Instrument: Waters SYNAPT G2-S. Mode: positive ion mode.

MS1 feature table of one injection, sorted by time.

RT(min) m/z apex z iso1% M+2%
0.74 118.062 1.1e3 - - -
0.74 245.078 8.9e2 - - -
0.82 169.060 1.9e3 - - -
0.82 316.103 1.5e3 - - -
0.82 195.076 1.4e3 - - -
0.82 146.118 1.3e3 - - -
0.82 114.092 1.3e3 - - -
0.82 128.071 1.2e3 - - -
0.82 124.040 9.7e2 - - -
0.82 491.083 9.1e2 - - -
0.82 186.112 8.5e2 - - -
0.82 156.102 5.7e2 - - -
0.88 160.097 1.7e3 - - -
0.88 362.083 1.2e3 - - -
0.88 173.056 1.2e3 - - -
0.88 284.073 7.1e2 - - -
0.94 230.981 2.0e3 - - -
0.94 469.105 1.9e3 - - -
0.94 218.048 1.7e3 - - -
0.94 164.071 1.7e3 - - -
0.94 136.014 1.5e3 - - -
0.94 224.066 1.5e3 - - -
0.94 328.959 1.4e3 - - -
0.94 347.976 1.3e3 - - -
0.94 183.076 1.1e3 - - -
0.94 145.966 7.0e2 - - -
0.94 186.992 6.9e2 - - -
0.94 155.951 5.2e2 - - -
0.94 101.976 5.1e2 - - -
1.02 349.139 1.3e3 - - -
1.02 197.005 1.2e3 - - -
1.02 142.064 1.1e3 - - -
1.02 350.122 9.6e2 - - -
1.02 173.961 9.5e2 - - -
1.02 235.080 8.9e2 - - -
1.02 230.080 8.3e2 - - -
1.02 168.981 7.9e2 - - -
1.02 227.102 7.6e2 - - -
1.02 124.992 6.8e2 - - -
1.02 354.132 5.5e2 - - -
